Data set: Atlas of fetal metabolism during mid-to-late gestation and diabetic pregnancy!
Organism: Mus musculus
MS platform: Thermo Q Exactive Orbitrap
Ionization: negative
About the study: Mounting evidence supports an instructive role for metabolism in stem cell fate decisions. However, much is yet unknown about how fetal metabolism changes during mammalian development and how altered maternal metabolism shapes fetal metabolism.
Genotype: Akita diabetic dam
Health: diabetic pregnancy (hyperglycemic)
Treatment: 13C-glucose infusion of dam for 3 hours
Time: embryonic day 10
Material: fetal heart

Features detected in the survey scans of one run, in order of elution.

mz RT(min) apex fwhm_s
254.8712 16.87 2.3e4 14
457.7753 16.87 1.8e4 14
404.8408 16.87 1.6e4 25
522.7266 16.87 1.4e4 15
236.8609 16.93 3.7e5 25
358.7994 16.93 1.6e5 21
336.8175 16.93 9.8e4 18
238.8591 16.93 7.5e4 25
292.8277 16.93 5.4e4 18
322.8414 16.93 4.6e4 22
298.8768 16.93 3.2e4 29
436.7738 16.93 3.0e4 14
504.7832 16.93 3.0e4 25
194.9482 16.93 2.8e4 35
232.9048 16.93 2.8e4 22
338.8150 16.93 2.4e4 18
520.7561 16.93 2.1e4 14
285.8542 16.93 2.1e4 18
482.7619 16.93 2.0e4 18
406.8238 16.93 2.0e4 22
117.9536 16.93 1.7e4 18
376.8118 16.93 1.7e4 14
134.9245 16.93 1.5e4 32
150.9585 16.93 1.5e4 40
420.8152 16.93 1.4e4 14
235.1211 16.93 1.4e4 124
398.8176 16.93 1.3e4 14
364.8483 16.99 3.2e4 32
278.8775 16.99 2.8e4 25
376.8003 16.99 2.6e4 22
324.8559 16.99 2.1e4 25
156.9074 17.05 5.8e4 54
254.8628 17.05 3.6e4 25
158.9079 17.05 2.2e4 36
202.9174 17.05 2.1e4 44
160.9090 17.05 2.0e4 44
338.8449 17.05 1.5e4 21
157.9083 17.05 1.5e4 47
190.8912 17.05 1.4e4 15
172.9164 17.11 8.1e4 43
210.9257 17.11 4.2e4 29
360.8264 17.11 4.1e4 33
320.8342 17.11 3.2e4 25
426.7955 17.11 3.2e4 25
182.9988 17.11 3.1e4 40
266.0107 17.11 2.6e4 40
450.8151 17.11 2.3e4 36
348.8747 17.11 2.3e4 58
466.7891 17.11 2.2e4 29
256.8638 17.11 2.2e4 21
480.7832 17.11 1.9e4 25
464.8102 17.11 1.7e4 25
296.8561 17.11 1.6e4 32
398.8366 17.11 1.4e4 25
388.8671 17.11 1.3e4 18
409.9305 17.11 1.3e4 21
238.8886 17.17 8.4e4 58
240.8899 17.17 3.9e4 51
270.8931 17.17 3.9e4 66
304.8605 17.17 3.9e4 40
156.9387 17.17 3.2e4 51
174.9173 17.17 3.0e4 47
322.8712 17.17 2.4e4 44
316.8925 17.17 2.3e4 127
308.8822 17.17 2.3e4 40
250.9188 17.17 2.1e4 44
393.9567 17.17 1.5e4 44
292.8749 17.17 1.5e4 40
306.0031 17.17 1.5e4 29
362.8279 17.17 1.3e4 18
240.9218 17.17 1.3e4 81
458.8033 17.17 1.2e4 14
222.0205 17.17 1.2e4 32
344.8524 17.23 5.2e4 51
182.9799 17.23 4.0e4 220
410.8229 17.23 3.9e4 33
327.9850 17.23 2.4e4 36
280.8824 17.23 2.3e4 55
370.8528 17.23 1.9e4 123
476.8178 17.23 1.5e4 37
382.8638 17.23 1.5e4 76
368.8684 17.23 1.3e4 73
182.9264 17.23 1.2e4 40
392.8344 17.29 2.0e4 66
346.8546 17.29 1.2e4 25
448.8358 17.29 1.2e4 73
287.9926 17.29 1.1e4 51
334.8964 17.35 5.9e4 62
266.9294 17.35 4.3e4 247
400.8680 17.35 3.0e4 55
300.9167 17.35 2.4e4 230
394.8490 17.35 2.4e4 88
292.9085 17.35 1.8e4 106
442.8301 17.35 1.7e4 59
434.8417 17.35 1.6e4 73
94.9694 17.35 1.4e4 33
358.8471 17.35 1.4e4 62
386.8468 17.35 1.3e4 58
228.9317 17.41 2.8e5 113
162.9595 17.41 7.0e4 135
224.9153 17.41 4.7e4 163
312.9148 17.41 3.9e4 77
146.9651 17.41 1.9e4 62
426.8548 17.41 1.7e4 127
454.8372 17.41 1.1e4 66
280.8735 17.48 1.5e4 195
227.9156 17.48 1.4e4 254
96.9871 17.48 1.2e4 163
116.9274 17.53 1.4e5 73
194.9053 17.53 6.9e4 76
312.9020 17.53 2.9e4 177
117.9276 17.53 1.5e4 62
296.8817 17.53 1.4e4 44
105.9348 17.53 1.4e4 199
318.8577 17.53 1.2e4 258
288.8868 17.60 3.1e4 295
178.9026 17.60 1.4e4 198
172.0972 17.60 1.2e4 142
200.9568 17.65 9.7e4 335
158.9431 17.65 5.3e4 251
182.9459 17.65 2.8e4 44
342.8730 17.65 2.3e4 170
264.9084 17.65 2.2e4 98
206.9369 17.65 2.0e4 340
258.8916 17.65 1.8e4 324
536.7837 17.65 1.2e4 58
306.8974 17.72 3.9e4 340
260.9236 17.72 2.4e4 317
328.8789 17.78 5.7e4 198
420.8500 17.78 1.3e4 205
332.8733 17.78 1.1e4 18
325.1843 17.84 3.1e4 255
460.8432 17.84 1.6e4 170
183.0294 17.90 8.5e4 25
262.9083 17.90 5.4e4 340
185.0276 17.90 2.8e4 70
95.0030 17.90 1.5e4 180
248.9274 17.90 1.4e4 219
320.8653 17.90 1.2e4 180
247.9114 17.90 1.2e4 212
246.9298 17.96 8.1e4 340
160.9639 17.96 3.7e4 338
136.9611 17.96 2.2e4 320
231.9149 17.96 1.7e4 337
235.9044 17.96 1.3e4 323
184.9255 17.96 1.2e4 77
180.9574 18.02 1.1e5 344
154.9463 18.02 2.6e4 69
224.9475 18.02 1.5e4 109
182.9314 18.09 5.2e4 40
376.8606 18.09 4.7e4 347
118.9504 18.09 3.5e4 334
184.9897 18.14 3.6e4 33
198.9897 18.14 1.7e4 330
96.9589 18.14 1.7e4 358
182.9879 18.21 9.3e4 33
78.9578 18.21 2.3e4 380
94.9695 18.21 1.6e4 58
182.9374 18.26 1.2e5 51
184.9339 18.26 4.1e4 51
182.9482 18.26 3.4e4 127
189.9579 18.26 1.7e4 337
520.8093 18.26 1.5e4 202
182.8956 18.33 5.3e4 62
362.8536 18.39 1.1e4 51
287.8802 18.51 1.4e4 264
294.9240 18.57 1.2e4 306
332.8737 18.57 1.2e4 33
352.8948 18.63 2.4e4 205
154.9464 18.69 2.5e4 51
430.8728 18.69 1.2e4 302
183.0303 18.75 7.1e4 61
234.9447 18.75 4.6e4 330
176.9413 18.75 4.0e4 330
185.0287 18.75 2.0e4 32
118.0079 18.75 1.3e4 389
354.8787 18.87 7.9e4 346
320.8907 18.87 2.9e4 257
346.8769 18.87 1.4e4 326
182.9567 18.93 1.0e5 126
182.9309 18.99 6.1e4 65
184.9536 18.99 2.6e4 171
184.9359 18.99 2.0e4 32
156.9479 18.99 1.4e4 278
232.9369 19.05 2.2e4 325
184.8944 19.05 2.2e4 47
138.9818 19.05 1.8e4 356
492.8346 19.05 1.2e4 291
182.9883 19.11 9.1e4 25
336.8680 19.17 4.8e4 357
150.9585 19.23 1.1e4 236
154.9462 19.29 2.9e4 29
94.9692 19.29 1.7e4 89
232.9245 19.29 1.5e4 202
416.8340 19.29 1.2e4 171
238.9484 19.35 1.3e4 323
286.0132 19.35 1.2e4 166
300.9045 19.41 2.5e4 330
315.8855 19.41 2.5e4 325
182.9906 19.47 1.0e5 74
182.8969 19.47 7.2e4 29
256.9160 19.47 2.0e4 309
183.0278 19.59 5.6e4 36
154.9463 19.59 2.6e4 36
174.9463 19.59 1.5e4 364
234.9260 19.59 1.3e4 302
182.9464 19.65 3.4e4 81
194.9518 19.71 1.8e5 334
190.9427 19.71 1.3e4 268
183.0307 19.77 6.3e4 18
182.8993 19.77 5.3e4 18
278.9226 19.77 1.2e4 298
182.9384 19.83 7.4e4 46
234.9325 19.83 2.9e4 346
192.9189 19.83 2.7e4 330
355.8781 19.83 1.4e4 187
332.8963 19.89 5.6e4 343
299.8877 19.89 2.0e4 169
174.9737 19.89 1.3e4 312
314.8861 19.94 1.2e5 347
182.9561 20.01 8.9e4 56
279.8915 20.01 1.1e4 49
254.9309 20.06 3.0e4 313
184.9520 20.06 2.8e4 88
124.0393 20.06 1.1e4 224
328.9251 20.12 2.3e5 335
329.9245 20.12 4.1e4 325
255.9187 20.12 2.7e4 330
180.9513 20.12 1.3e4 302
234.9571 20.12 1.3e4 324
208.9532 20.18 1.9e4 323
271.9079 20.18 1.4e4 84
166.0765 20.18 1.2e4 93
232.9493 20.24 3.3e4 283
182.9822 20.24 2.5e4 57
184.9358 20.30 1.9e4 45
316.8822 20.30 1.7e4 346
256.9022 20.30 1.1e4 153
182.9274 20.36 2.3e4 96
154.9588 20.41 9.5e4 319
182.8966 20.47 6.2e4 53
276.9015 20.47 2.8e4 317
370.8933 20.47 1.7e4 262
154.9464 20.59 2.0e4 49
330.8598 20.59 1.6e4 364
282.9037 20.59 1.2e4 81
366.8726 20.59 1.2e4 150
134.9845 20.65 9.1e4 337
185.0269 20.65 2.8e4 24
191.0189 20.65 2.0e4 352
183.0287 20.70 8.2e4 21
178.9749 20.70 4.1e4 338
165.9425 20.70 2.5e4 344
272.9298 20.70 1.4e4 329
128.0706 20.70 1.2e4 218
212.9625 20.70 1.1e4 203
182.9459 20.76 2.4e4 28
152.9260 20.76 2.1e4 309
370.8429 20.76 1.5e4 280
447.9961 20.82 1.4e4 300
330.9219 20.88 2.4e4 332
133.0173 20.94 6.3e4 348
294.9116 20.94 5.5e4 337
254.9191 20.99 2.4e5 340
192.9752 20.99 2.4e4 316
76.9901 21.06 1.4e4 326
290.9278 21.11 1.4e4 196
171.1213 21.11 1.1e4 418
252.9439 21.17 3.5e4 312
258.9478 21.17 1.5e4 327
182.9566 21.23 1.0e5 115
183.0276 21.23 7.7e4 17
251.9472 21.23 4.3e4 322
394.8599 21.23 1.8e4 343
74.9926 21.29 7.0e4 351
182.9385 21.29 6.8e4 21
184.9521 21.29 2.9e4 52
354.9040 21.29 1.5e4 295
172.9696 21.34 3.7e5 323
182.9309 21.34 6.2e4 42
268.9203 21.34 2.2e4 276
136.9484 21.34 2.1e4 323
276.9261 21.40 2.9e4 211
194.9639 21.40 2.8e4 313
330.9135 21.40 1.2e4 305
292.9165 21.46 2.9e4 269
195.9512 21.46 1.2e4 323
182.9358 21.52 9.7e4 35
182.9881 21.52 8.4e4 42
183.0301 21.52 6.5e4 80
184.9331 21.52 3.1e4 35
152.9703 21.52 1.3e4 297
94.9690 21.52 1.2e4 60
94.9825 21.52 1.2e4 154
182.8994 21.57 4.5e4 84
212.9500 21.57 2.7e4 279
184.9525 21.63 2.8e4 60
117.0397 21.63 2.1e4 352
184.8948 21.63 2.1e4 42
184.9866 21.69 3.3e4 38
272.9168 21.69 1.6e4 232
142.9622 21.75 2.2e4 334
105.9347 21.75 1.7e4 42
75.9934 21.75 1.1e4 305
120.9712 21.81 2.2e5 383
182.9916 21.81 9.1e4 28
168.9603 21.81 8.6e4 297
182.9379 21.81 8.1e4 56
152.9826 21.81 3.5e4 283
198.9490 21.81 2.7e4 315
132.9832 21.81 2.1e4 228
202.9176 21.81 1.3e4 42
350.8945 21.81 1.3e4 308
141.9654 21.87 2.3e4 282
182.8966 21.92 6.2e4 24
237.1336 21.92 2.5e4 504
174.9404 21.92 1.6e4 286
90.0266 21.92 1.3e4 516
114.0186 21.92 1.1e4 191
185.0288 21.98 1.8e4 24
174.9665 21.98 1.7e4 258
114.9505 22.04 6.3e4 257
154.9713 22.04 5.9e4 294
228.9275 22.04 2.3e4 146
372.9148 22.04 1.3e4 271
172.9758 22.09 1.6e4 294
125.0345 22.09 1.2e4 66
328.8879 22.16 3.1e4 290
296.8830 22.21 2.2e4 257
173.9694 22.21 2.0e4 323
158.9751 22.27 3.0e4 337
123.9454 22.27 2.8e4 31
164.9386 22.27 1.7e4 132
184.9892 22.33 2.8e4 28
348.8613 22.33 2.5e4 268
88.0392 22.38 2.6e4 414
288.0705 22.38 1.8e4 272
115.0502 22.38 1.2e4 563
113.0233 22.38 1.2e4 203
90.9702 22.45 3.6e5 340
168.9480 22.45 1.9e4 282
243.9805 22.50 4.4e4 270
322.8622 22.50 1.9e4 213
190.9182 22.56 4.1e4 257
176.9352 22.56 3.9e4 174
150.9371 22.56 2.4e4 253
245.9775 22.56 1.6e4 267
216.9154 22.56 1.3e4 164
282.9036 22.56 1.2e4 94
140.9646 22.62 1.4e5 337
256.8906 22.62 5.1e4 293
148.9609 22.62 4.6e4 250
188.9538 22.62 3.2e4 308
214.9334 22.62 2.8e4 261
266.0382 22.62 1.8e4 139
222.9147 22.68 2.1e5 340
134.9601 22.68 7.5e4 340
268.0713 22.68 2.9e4 245
305.9944 22.68 2.7e4 271
112.9348 22.68 2.3e4 149
284.0487 22.68 2.3e4 195
79.9558 22.68 1.5e4 341
240.0222 22.68 1.5e4 185
290.0168 22.68 1.4e4 286
74.0235 22.68 1.3e4 432
271.9079 22.68 1.1e4 14
411.9581 22.73 1.6e4 21
184.9521 22.79 3.0e4 86
193.1073 22.79 2.9e4 431
183.0007 22.79 2.7e4 27
316.0448 22.79 1.7e4 51
395.1507 22.79 1.4e4 17
409.1665 22.79 1.4e4 17
371.9657 22.79 1.3e4 330
235.1212 22.84 1.8e5 20
339.1997 22.84 1.1e5 23
269.2488 22.84 4.8e4 27
105.9348 22.84 3.5e4 34
235.1336 22.84 2.8e4 23
117.9276 22.84 2.4e4 14
436.8264 22.84 1.8e4 41
288.2545 22.84 1.8e4 20
520.8092 22.84 1.8e4 27
308.0576 22.84 1.5e4 349
251.0400 22.84 1.1e4 62
116.9274 22.90 2.2e5 20
297.1530 22.90 2.0e5 23
194.9053 22.90 1.9e5 20
406.9023 22.90 1.4e5 30
292.1921 22.90 9.3e4 20
221.1543 22.90 7.1e4 20
392.8635 22.90 6.5e4 30
312.0112 22.90 6.4e4 51
207.0116 22.90 6.2e4 23
134.9720 22.90 5.2e4 76
277.1845 22.90 4.9e4 20
264.1606 22.90 4.8e4 27
276.1969 22.90 4.4e4 23
291.2003 22.90 3.6e4 23
272.8833 22.90 3.2e4 17
